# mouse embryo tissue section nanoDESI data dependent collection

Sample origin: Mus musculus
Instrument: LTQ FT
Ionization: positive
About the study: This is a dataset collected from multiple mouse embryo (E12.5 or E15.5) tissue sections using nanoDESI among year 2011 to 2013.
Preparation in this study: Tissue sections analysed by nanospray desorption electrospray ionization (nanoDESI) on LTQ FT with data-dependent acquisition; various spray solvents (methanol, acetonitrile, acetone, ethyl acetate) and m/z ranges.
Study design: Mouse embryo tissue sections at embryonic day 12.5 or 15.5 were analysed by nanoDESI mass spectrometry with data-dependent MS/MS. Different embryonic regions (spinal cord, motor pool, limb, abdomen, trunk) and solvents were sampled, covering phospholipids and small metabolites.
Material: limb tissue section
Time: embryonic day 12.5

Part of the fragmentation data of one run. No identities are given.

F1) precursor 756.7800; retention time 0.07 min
551.651 (41)
572.560 (58)
573.565 (220)
574.561 (42)
695.391 (22)
696.434 (221)
697.459 (999)
698.457 (146)

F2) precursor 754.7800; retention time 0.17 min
549.719 (27)
571.513 (279)
572.466 (81)
695.349 (999)
696.392 (247)

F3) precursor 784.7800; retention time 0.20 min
578.608 (33)
599.548 (75)
600.520 (241)
601.500 (114)
602.521 (29)
723.752 (173)
724.510 (999)
725.495 (559)
726.501 (144)

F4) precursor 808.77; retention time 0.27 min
603.715 (33)
624.930 (86)
625.585 (336)
626.624 (149)
747.750 (36)
748.656 (279)
749.477 (999)
750.443 (410)
764.499 (21)
782.587 (22)

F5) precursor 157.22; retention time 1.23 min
72.071 (54)
85.035 (101)
95.085 (33)
96.968 (53)
110.079 (190)
112.071 (999)
113.033 (116)
113.969 (94)
139.097 (31)
141.144 (23)

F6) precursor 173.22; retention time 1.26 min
69.022 (116)
83.032 (35)
85.112 (26)
86.948 (33)
104.918 (47)
112.978 (219)
114.891 (381)
116.111 (193)
117.139 (119)
128.114 (94)
129.978 (35)
137.116 (73)
141.079 (22)
145.110 (56)
153.983 (999)
156.186 (679)
159.067 (55)

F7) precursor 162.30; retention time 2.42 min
59.962 (870)
85.000 (80)
102.116 (325)
103.030 (999)
104.054 (43)
144.131 (21)

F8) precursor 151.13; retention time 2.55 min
76.057 (205)
91.014 (375)
104.035 (396)
120.091 (205)
121.102 (29)
133.004 (999)
134.099 (182)

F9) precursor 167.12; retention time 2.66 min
74.985 (24)
106.894 (103)
120.080 (999)
121.092 (107)
148.991 (89)

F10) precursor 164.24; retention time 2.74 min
59.977 (149)
61.031 (91)
62.988 (33)
92.970 (60)
102.121 (43)
103.089 (197)
104.091 (185)
105.022 (32)
119.981 (430)
121.005 (999)
144.960 (23)
146.975 (35)

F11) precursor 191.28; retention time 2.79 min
62.971 (28)
122.899 (999)
123.895 (32)
130.067 (29)
149.971 (21)
173.097 (190)
174.043 (602)
175.029 (174)

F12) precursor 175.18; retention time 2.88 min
60.004 (424)
70.055 (50)
72.049 (35)
83.919 (23)
105.028 (41)
107.080 (30)
112.090 (94)
114.035 (77)
115.004 (197)
116.090 (439)
129.104 (141)
130.067 (351)
131.113 (177)
132.120 (110)
134.099 (155)
140.047 (28)
147.008 (163)
156.146 (344)
157.058 (999)
158.136 (819)
159.101 (42)

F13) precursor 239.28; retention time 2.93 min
111.033 (277)
123.114 (134)
135.020 (90)
150.179 (78)
151.161 (105)
153.014 (777)
163.047 (138)
164.077 (110)
166.002 (227)
167.068 (191)
170.060 (78)
171.105 (180)
176.945 (198)
179.036 (166)
180.177 (318)
180.945 (268)
182.024 (272)
192.054 (188)
193.158 (192)
195.099 (999)
196.199 (86)
201.065 (100)
203.074 (225)
207.135 (331)
210.047 (92)
220.021 (251)
221.260 (288)
222.183 (152)

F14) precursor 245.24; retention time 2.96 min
82.944 (20)
85.003 (815)
112.044 (47)
112.853 (31)
118.017 (28)
119.930 (83)
129.159 (37)
132.062 (59)
133.996 (107)
140.994 (127)
168.173 (24)
171.165 (21)
176.002 (54)
176.985 (70)
178.035 (36)
184.981 (164)
186.037 (321)
187.041 (999)
187.928 (68)
199.169 (62)
199.933 (28)
200.902 (28)
207.952 (29)
212.046 (23)
213.104 (37)
226.240 (217)
227.112 (88)

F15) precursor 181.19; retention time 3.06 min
82.895 (21)
98.065 (36)
107.050 (20)
108.857 (106)
111.126 (34)
120.110 (120)
121.100 (42)
123.007 (582)
125.159 (32)
133.977 (33)
135.966 (854)
136.948 (58)
138.110 (97)
139.050 (27)
139.975 (30)
148.092 (32)
149.022 (95)
150.145 (22)
151.971 (62)
163.195 (282)
165.074 (999)

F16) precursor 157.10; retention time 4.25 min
85.062 (47)
96.055 (91)
96.933 (200)
111.938 (999)
124.947 (338)
128.952 (165)
138.848 (231)

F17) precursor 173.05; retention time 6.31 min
57.062 (24)
75.022 (65)
83.102 (110)
94.937 (93)
99.088 (32)
100.024 (124)
105.002 (124)
110.952 (94)
113.012 (734)
114.876 (209)
115.891 (42)
125.949 (63)
127.064 (130)
128.055 (87)
129.160 (89)
131.043 (47)
137.116 (101)
141.115 (280)
143.095 (25)
145.056 (87)
154.156 (171)
155.069 (999)
155.973 (81)

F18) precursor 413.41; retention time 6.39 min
171.035 (95)
189.124 (126)
219.176 (23)
271.066 (22)
276.850 (45)
286.940 (30)
288.131 (21)
298.197 (21)
300.163 (32)
301.198 (999)
302.247 (165)
320.214 (76)
323.044 (21)
329.047 (25)
344.911 (74)
346.068 (28)
353.111 (32)
354.125 (21)
355.008 (36)
366.803 (48)
367.763 (21)
381.359 (49)
394.467 (25)
395.823 (48)

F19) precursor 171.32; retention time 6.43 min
66.925 (24)
69.089 (22)
74.887 (21)
83.064 (54)
95.066 (35)
108.944 (24)
110.005 (140)
111.074 (201)
112.996 (239)
124.161 (40)
125.149 (100)
129.094 (25)
134.977 (67)
139.057 (88)
143.122 (56)
153.023 (999)
154.048 (113)
155.134 (35)

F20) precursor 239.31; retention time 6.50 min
83.008 (70)
90.105 (63)
111.022 (124)
123.082 (68)
123.962 (51)
135.110 (123)
138.997 (54)
151.063 (83)
153.004 (547)
154.166 (50)
163.049 (526)
164.846 (86)
166.047 (72)
167.129 (198)
168.185 (44)
171.135 (68)
177.016 (71)
178.935 (86)
179.993 (87)
180.929 (205)
182.003 (79)
192.995 (120)
194.236 (112)
195.128 (999)
207.127 (320)
208.222 (59)
221.141 (422)
222.153 (96)

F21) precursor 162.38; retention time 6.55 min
59.982 (999)
61.000 (58)
62.992 (23)
85.038 (97)
101.991 (315)
102.990 (985)
103.993 (40)
105.003 (31)
116.074 (35)
121.141 (33)
144.047 (69)
145.073 (105)

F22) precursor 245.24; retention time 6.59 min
80.978 (122)
83.011 (156)
84.994 (660)
97.000 (72)
111.988 (133)
112.918 (156)
120.036 (164)
124.884 (64)
126.938 (147)
132.068 (123)
134.108 (64)
140.983 (830)
156.058 (69)
169.064 (83)
176.132 (157)
177.062 (347)
185.021 (413)
186.035 (875)
187.074 (999)
188.008 (199)
198.163 (65)
198.964 (113)
201.066 (177)
209.099 (68)
213.192 (75)
226.201 (656)
227.105 (363)
228.230 (269)

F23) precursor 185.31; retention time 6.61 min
60.074 (64)
71.042 (42)
83.069 (37)
86.086 (479)
87.110 (43)
93.062 (23)
99.109 (39)
110.988 (42)
125.026 (667)
126.097 (36)
127.118 (26)
139.087 (36)
140.950 (29)
149.153 (57)
153.093 (153)
157.153 (24)
167.016 (999)
168.042 (436)

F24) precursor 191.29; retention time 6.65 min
62.920 (28)
101.077 (28)
114.923 (46)
122.876 (999)
123.864 (41)
134.100 (33)
135.105 (57)
145.091 (25)
149.193 (29)
173.130 (247)
174.136 (617)
175.101 (143)

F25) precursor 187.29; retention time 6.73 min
72.059 (42)
82.997 (56)
93.001 (23)
95.973 (61)
99.099 (71)
100.128 (48)
110.993 (300)
116.063 (42)
119.000 (28)
120.005 (47)
123.921 (280)
124.988 (192)
126.015 (38)
127.092 (184)
129.113 (36)
129.910 (23)
131.088 (108)
142.086 (44)
143.060 (166)
145.140 (58)
151.123 (32)
153.113 (25)
154.998 (999)
159.181 (84)
167.995 (185)
169.031 (506)
169.991 (200)
171.136 (321)

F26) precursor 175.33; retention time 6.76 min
108.012 (50)
112.106 (186)
113.108 (23)
114.055 (51)
114.993 (127)
116.037 (513)
117.051 (68)
119.050 (22)
129.026 (185)
130.021 (395)
130.996 (331)
132.004 (65)
133.076 (107)
133.992 (93)
140.182 (66)
143.032 (86)
147.121 (281)
157.050 (999)
158.062 (891)
159.143 (103)

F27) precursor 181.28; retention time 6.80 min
81.032 (21)
82.950 (28)
95.024 (61)
105.118 (32)
109.018 (91)
112.877 (999)
114.138 (22)
120.096 (37)
120.915 (108)
122.974 (782)
124.077 (28)
135.106 (102)
136.074 (386)
137.105 (50)
138.059 (68)
139.022 (21)
148.928 (55)
151.067 (42)
153.155 (44)
163.180 (419)
165.109 (908)

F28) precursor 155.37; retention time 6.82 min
72.076 (41)
81.069 (47)
85.059 (92)
93.050 (86)
95.050 (197)
97.071 (64)
99.005 (39)
109.033 (379)
110.044 (671)
112.054 (280)
119.126 (57)
123.121 (131)
123.960 (22)
127.171 (37)
136.978 (999)
137.963 (392)
139.067 (72)

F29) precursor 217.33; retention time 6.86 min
80.971 (999)
85.053 (336)
91.019 (328)
97.027 (120)
98.960 (185)
100.983 (80)
111.054 (125)
117.051 (51)
118.074 (130)
123.131 (80)
142.094 (72)
143.181 (191)
146.917 (214)
148.962 (272)
154.841 (254)
156.832 (562)
159.127 (353)
171.137 (76)
173.074 (201)
175.134 (241)
180.936 (679)
182.122 (53)
185.146 (103)
188.184 (106)
189.030 (143)
190.004 (81)
199.174 (867)
200.126 (444)

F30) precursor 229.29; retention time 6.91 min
82.970 (44)
111.029 (88)
112.882 (257)
116.047 (81)
125.002 (999)
127.090 (102)
132.129 (51)
139.051 (101)
141.115 (50)
142.991 (35)
151.066 (93)
161.031 (41)
168.977 (317)
170.021 (163)
171.060 (100)
172.009 (55)
172.978 (35)
182.915 (207)
183.837 (225)
184.923 (49)
193.137 (76)
196.115 (61)
197.146 (218)
199.049 (70)
200.182 (37)
210.217 (68)
211.113 (181)
212.258 (80)

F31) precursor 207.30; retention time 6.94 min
73.000 (22)
80.934 (22)
86.101 (45)
122.922 (109)
131.119 (79)
147.003 (999)
147.969 (47)
148.992 (44)
149.996 (47)
163.145 (53)
175.099 (47)
189.031 (128)
190.003 (86)

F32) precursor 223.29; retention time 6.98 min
96.927 (56)
148.987 (27)
153.095 (41)
155.082 (48)
162.977 (148)
163.966 (22)
165.027 (54)
177.012 (999)
179.089 (164)
191.104 (140)
205.036 (68)
206.057 (80)
207.127 (60)

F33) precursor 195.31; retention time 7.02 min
72.009 (27)
80.989 (33)
89.052 (84)
95.075 (38)
96.989 (25)
107.019 (32)
112.956 (34)
114.048 (23)
121.121 (77)
123.112 (44)
125.135 (37)
133.043 (160)
135.100 (699)
136.104 (53)
137.063 (73)
138.119 (57)
138.999 (62)
149.146 (107)
150.083 (20)
151.168 (125)
152.105 (106)
163.118 (446)
164.148 (46)
167.175 (73)
177.073 (999)
178.087 (152)
179.233 (125)

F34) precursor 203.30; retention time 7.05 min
68.967 (28)
85.005 (202)
112.070 (142)
126.854 (32)
129.174 (999)
134.959 (721)
136.046 (30)
140.947 (43)
142.045 (22)
143.051 (79)
145.110 (74)
147.049 (34)
157.100 (81)
159.065 (332)
161.119 (50)
164.863 (51)
171.094 (31)
175.086 (215)
176.127 (22)
185.219 (131)
186.192 (49)

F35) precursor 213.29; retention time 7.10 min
69.879 (56)
96.889 (324)
99.072 (59)
112.860 (48)
114.085 (112)
116.098 (47)
121.088 (70)
125.165 (78)
127.099 (101)
137.037 (58)
139.091 (129)
153.015 (679)
154.125 (96)
157.061 (69)
158.104 (131)
163.091 (76)
167.040 (65)
168.099 (66)
168.972 (163)
177.228 (249)
178.125 (52)
181.067 (784)
182.163 (69)
183.169 (74)
194.038 (103)
195.023 (999)
196.055 (237)
197.054 (94)

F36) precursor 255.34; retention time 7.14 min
94.995 (59)
111.073 (110)
112.865 (116)
123.005 (63)
125.003 (295)
126.890 (80)
135.058 (54)
138.858 (229)
162.211 (55)
165.058 (254)
169.028 (122)
170.147 (132)
180.069 (54)
181.034 (103)
183.015 (297)
187.021 (999)
188.067 (157)
195.061 (230)
197.005 (199)
209.246 (125)
211.129 (157)
213.264 (67)
219.078 (155)
222.218 (62)
223.130 (191)
226.886 (75)
236.046 (110)
237.201 (274)

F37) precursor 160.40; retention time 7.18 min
55.059 (33)
59.970 (654)
82.966 (71)
100.920 (999)
102.085 (52)
117.153 (36)
130.065 (23)
142.172 (42)
143.166 (131)

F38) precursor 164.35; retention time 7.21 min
60.032 (27)
103.005 (39)
107.143 (48)
108.096 (27)
119.083 (24)
119.974 (241)
120.914 (999)
123.061 (24)
135.161 (20)
137.177 (26)
145.081 (31)
146.033 (43)
146.988 (143)

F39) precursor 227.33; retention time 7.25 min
91.008 (38)
97.009 (27)
125.009 (43)
138.917 (35)
139.890 (30)
141.081 (293)
154.976 (22)
159.063 (469)
168.947 (98)
170.069 (158)
181.026 (66)
183.005 (999)
184.127 (23)
191.165 (23)
195.072 (164)
209.098 (162)
210.040 (64)

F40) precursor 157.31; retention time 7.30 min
72.027 (29)
74.081 (32)
82.953 (31)
85.112 (145)
95.075 (24)
96.947 (159)
102.123 (152)
110.139 (566)
111.093 (152)
112.063 (119)
114.140 (47)
121.141 (72)
125.082 (175)
129.059 (73)
137.998 (32)
139.097 (999)

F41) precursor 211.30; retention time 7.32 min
69.065 (141)
81.004 (209)
83.067 (113)
97.059 (124)
98.948 (299)
104.923 (249)
111.011 (111)
114.063 (545)
123.010 (431)
125.056 (191)
136.162 (146)
137.070 (122)
141.152 (237)
146.129 (132)
149.094 (317)
151.064 (791)
151.976 (117)
153.016 (246)
155.167 (209)
165.006 (999)
166.181 (245)
167.126 (737)
169.103 (118)
175.184 (430)
179.033 (740)
183.237 (252)
194.227 (668)
195.166 (185)

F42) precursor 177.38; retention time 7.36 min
61.010 (26)
62.933 (34)
89.055 (132)
95.104 (23)
105.019 (22)
107.075 (24)
121.119 (68)
131.111 (24)
133.089 (32)
149.097 (999)
150.068 (56)
159.115 (135)
160.107 (64)
161.022 (74)

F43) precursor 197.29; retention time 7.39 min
80.914 (140)
82.868 (50)
97.099 (34)
109.114 (54)
111.020 (33)
112.941 (203)
116.125 (36)
122.064 (62)
123.141 (143)
125.121 (109)
135.059 (29)
136.109 (52)
137.031 (147)
138.073 (59)
139.105 (109)
141.116 (34)
151.893 (76)
153.063 (87)
154.094 (71)
155.151 (35)
161.126 (100)
165.033 (422)
166.156 (45)
166.996 (29)
169.126 (43)
178.985 (999)
180.093 (169)
181.112 (70)

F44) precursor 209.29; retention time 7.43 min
80.900 (148)
82.940 (142)
88.973 (64)
93.109 (87)
96.931 (440)
110.959 (252)
122.889 (121)
125.070 (135)
134.969 (111)
137.066 (143)
146.083 (359)
147.116 (80)
148.162 (63)
149.048 (450)
150.020 (268)
150.914 (999)
152.068 (99)
163.123 (108)
164.003 (97)
165.043 (164)
173.186 (130)
176.096 (88)
177.170 (508)
181.158 (83)
190.070 (294)
191.046 (882)
191.970 (413)
193.031 (179)

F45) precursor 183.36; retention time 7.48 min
60.055 (105)
69.079 (25)
71.071 (36)
85.057 (21)
95.062 (26)
99.080 (24)
104.942 (113)
109.091 (47)
114.866 (211)
123.014 (117)
125.093 (999)
137.045 (67)
138.120 (29)
139.152 (38)
141.120 (21)
150.945 (62)
155.013 (34)
165.032 (507)
166.150 (141)

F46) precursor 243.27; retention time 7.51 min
82.960 (165)
106.952 (172)
112.004 (100)
112.961 (55)
114.907 (100)
125.088 (26)
126.985 (68)
128.112 (31)
140.996 (88)
142.933 (25)
152.911 (116)
156.959 (76)
166.144 (28)
168.818 (32)
175.040 (999)
176.093 (56)
181.905 (53)
183.060 (49)
184.902 (165)
185.962 (454)
197.033 (111)
199.077 (489)
207.988 (35)
210.099 (73)
211.050 (122)
224.142 (195)
225.159 (201)
226.275 (42)

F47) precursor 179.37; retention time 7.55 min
59.041 (37)
61.089 (27)
69.008 (51)
82.087 (23)
84.083 (25)
86.070 (22)
89.047 (46)
92.997 (26)
97.067 (51)
105.069 (248)
108.978 (87)
116.973 (69)
118.980 (275)
121.154 (210)
122.944 (71)
133.020 (410)
136.084 (420)
143.886 (34)
147.133 (60)
148.172 (61)
149.156 (62)
150.077 (98)
151.085 (157)
152.034 (35)
161.180 (999)
162.106 (345)
170.184 (36)
172.092 (34)

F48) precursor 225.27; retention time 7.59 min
69.083 (64)
82.981 (86)
90.037 (84)
96.870 (168)
98.986 (262)
105.063 (120)
109.054 (85)
112.967 (459)
123.155 (67)
139.094 (67)
151.051 (113)
153.145 (79)
162.026 (96)
164.985 (481)
166.050 (119)
166.959 (118)
179.081 (277)
180.033 (361)
181.080 (185)
189.148 (79)
192.168 (205)
193.153 (366)
194.122 (74)
197.103 (86)
206.041 (261)
207.224 (999)
208.136 (201)
209.116 (99)

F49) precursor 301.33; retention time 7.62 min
135.145 (123)
164.868 (208)
165.917 (290)
167.112 (180)
171.062 (130)
175.000 (240)
176.174 (137)
181.027 (160)
183.143 (191)
186.094 (536)
189.168 (140)
191.089 (191)
203.092 (170)
211.256 (108)
212.143 (190)
213.035 (180)
232.993 (999)
237.057 (131)
240.231 (244)
243.045 (197)
245.137 (447)
255.017 (454)
256.115 (119)
269.233 (194)
271.176 (158)
272.157 (300)
283.043 (404)
284.075 (122)

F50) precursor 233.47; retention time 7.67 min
85.020 (100)
85.887 (65)
96.894 (999)
98.992 (46)
112.898 (53)
114.926 (68)
117.119 (24)
131.044 (23)
145.067 (63)
151.048 (34)
153.094 (26)
157.044 (32)
165.023 (345)
166.031 (99)
171.152 (138)
173.193 (264)
174.112 (111)
175.130 (249)
176.051 (109)
177.080 (34)
187.106 (64)
189.184 (60)
189.991 (34)
196.974 (336)
201.055 (88)
211.258 (21)
215.068 (305)
216.157 (151)

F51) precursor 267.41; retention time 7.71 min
149.087 (71)
151.049 (227)
163.127 (249)
166.078 (61)
170.020 (122)
179.202 (156)
181.003 (846)
182.062 (150)
191.104 (50)
191.948 (50)
193.046 (89)
195.216 (224)
198.947 (144)
206.952 (187)
208.047 (54)
209.185 (205)
210.124 (74)
211.079 (88)
220.855 (74)
223.107 (999)
224.188 (138)
229.960 (122)
231.123 (90)
231.992 (110)
235.146 (162)
236.291 (82)
249.223 (170)
250.105 (100)
